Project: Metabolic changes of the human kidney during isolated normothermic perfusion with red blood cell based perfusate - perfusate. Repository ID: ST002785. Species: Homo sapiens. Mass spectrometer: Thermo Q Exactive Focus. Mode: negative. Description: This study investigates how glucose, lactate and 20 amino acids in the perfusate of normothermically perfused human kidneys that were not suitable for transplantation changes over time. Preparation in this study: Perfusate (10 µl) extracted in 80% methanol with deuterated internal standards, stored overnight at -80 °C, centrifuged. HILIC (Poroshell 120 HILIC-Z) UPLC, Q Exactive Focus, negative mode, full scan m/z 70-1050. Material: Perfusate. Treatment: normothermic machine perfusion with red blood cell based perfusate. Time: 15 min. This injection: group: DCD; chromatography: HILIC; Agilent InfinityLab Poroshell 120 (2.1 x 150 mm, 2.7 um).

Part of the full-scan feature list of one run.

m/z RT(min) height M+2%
300.923 12.58 3.6e6 -
442.947 12.58 2.7e6 -
382.926 12.58 2.0e6 -
464.929 12.58 1.4e6 -
428.102 12.58 1.3e6 -
469.029 12.58 1.2e6 -
498.869 12.58 1.1e6 -
524.951 12.58 7.5e5 -
340.915 12.58 5.7e5 -
492.990 12.58 4.4e5 -
345.015 12.58 3.3e6 -
410.987 12.58 1.3e6 -
546.932 12.58 6.5e5 -
368.976 12.58 6.2e5 -
87.009 12.59 7.7e5 -
155.032 12.59 3.7e5 -
172.958 12.60 9.4e5 -
141.017 12.60 3.4e8 -
181.009 12.60 1.5e7 -
306.026 12.60 1.3e6 -
427.018 12.60 9.3e5 -
225.024 12.60 5.3e5 -
520.851 12.60 3.8e5 -
328.984 12.61 2.0e6 -
209.004 12.61 5.6e5 -
127.001 12.62 3.7e6 -
182.012 12.63 6.5e5 -
120.038 12.63 8.8e5 -
141.062 12.65 8.1e5 -
99.006 12.66 1.0e7 -
246.981 12.66 4.5e6 -
142.996 12.66 2.2e6 -
204.970 12.66 1.5e6 -
368.081 12.66 1.1e6 -
286.973 12.66 9.4e5 -
450.084 12.66 7.5e5 -
158.939 12.66 7.4e5 -
280.945 12.66 4.0e5 -
122.022 12.66 1.9e6 -
140.971 12.67 7.7e5 -
258.913 12.69 1.1e6 -
176.983 12.69 1.0e6 -
258.986 12.69 4.0e5 -
140.972 12.70 8.0e5 -
144.975 12.70 4.0e5 -
270.942 12.71 4.4e5 -
302.902 12.71 3.3e5 -
78.958 12.72 4.0e5 -
146.966 12.75 1.0e6 -
78.958 12.75 4.3e5 -
236.931 12.75 6.8e5 -
162.960 12.75 4.2e5 -
141.062 12.77 6.5e5 -
218.920 12.79 3.8e5 -
78.958 12.80 4.1e5 -
140.973 12.81 4.6e5 -
100.985 12.83 9.5e5 -
78.958 12.83 3.7e5 -
292.926 12.84 6.3e5 -
141.061 12.85 3.6e5 -
78.958 12.86 3.7e5 -
140.972 12.86 3.7e5 -
146.045 12.89 6.5e5 -
147.029 12.92 3.7e5 -
140.973 12.92 3.3e5 -
165.019 12.94 2.3e6 -
175.060 12.94 8.8e5 -
78.958 12.95 3.4e5 -
357.103 12.96 5.2e5 -
315.041 12.97 3.3e5 -
288.072 12.98 1.7e6 -
191.019 12.99 7.7e6 -
291.083 12.99 2.0e6 2
78.958 13.00 3.6e5 -
78.958 13.16 3.1e5 -
78.958 13.18 3.1e5 -
78.958 13.30 3.3e5 -
350.920 13.49 8.1e6 -
462.042 13.49 9.5e5 -
78.958 13.58 3.1e5 -
96.969 13.99 3.5e5 -
274.882 14.06 3.7e6 -
216.853 14.06 7.5e5 -
275.881 14.40 3.7e5 -
96.969 15.06 3.1e5 -
173.009 15.67 8.2e5 -
184.136 16.00 1.3e6 -
145.098 16.32 8.0e5 -
120.038 16.70 9.7e5 -
392.876 17.14 3.6e5 -
121.031 17.58 6.4e5 -
119.035 18.09 2.0e7 -
227.005 18.42 1.1e6 -
166.983 18.56 2.2e6 1
112.985 18.71 6.4e5 -
156.001 18.76 4.3e5 -
155.001 18.76 8.5e6 -
330.911 18.78 7.4e5 -
312.900 18.78 4.1e5 -
234.923 18.81 2.6e6 -
252.934 18.81 2.2e6 -
352.858 18.81 3.1e5 -
347.102 18.97 1.5e6 -
348.095 19.03 7.1e5 -
284.919 19.15 3.2e5 -
192.911 19.17 4.4e5 -
196.903 19.25 3.8e5 -
194.905 19.27 8.4e6 -
315.041 19.27 1.2e6 -
288.073 19.33 2.4e6 -
272.883 19.35 6.5e5 -
195.905 19.36 1.4e6 -
291.083 19.36 1.0e6 -
166.054 19.45 3.4e6 -
287.081 19.91 6.8e5 -
247.990 20.03 4.5e5 -
286.078 20.03 7.9e6 -
172.958 20.23 1.0e6 -
235.953 20.29 1.1e6 -
94.980 20.64 4.5e6 -
135.971 22.35 4.4e5 -
213.078 22.53 5.3e5 -
200.119 22.56 5.0e5 -
186.103 22.66 1.7e6 -
256.236 22.66 4.5e5 -
133.077 22.85 4.0e5 -
134.894 22.92 1.0e6 -
109.040 22.92 3.6e5 -
212.075 22.95 5.1e6 -
182.093 22.97 7.7e5 -
115.007 22.97 1.0e6 36
138.013 22.97 4.0e5 -
149.072 22.97 3.8e5 -
147.092 22.98 9.0e5 -
149.108 22.98 3.2e5 -
82.030 22.99 2.4e6 -
116.928 22.99 2.3e6 -
73.029 22.99 8.7e5 -
163.087 22.99 4.3e5 -
255.233 23.00 2.7e6 -
283.264 23.00 1.3e6 -
158.072 23.00 6.4e5 -
216.853 23.66 7.7e5 -
172.958 23.84 5.9e5 -
121.029 23.85 4.0e5 -
185.060 23.85 3.2e5 -
116.928 23.86 4.2e6 -
117.928 23.86 4.9e5 -
174.956 23.86 3.4e5 -
134.894 23.86 1.0e6 -
349.073 23.86 7.6e5 7
161.913 23.89 2.3e6 -
248.973 23.89 2.2e6 -
146.966 23.89 9.2e5 -
124.984 23.89 3.1e5 -
248.973 24.58 4.8e5 -
212.075 24.58 3.7e5 -
248.973 24.79 3.9e5 -
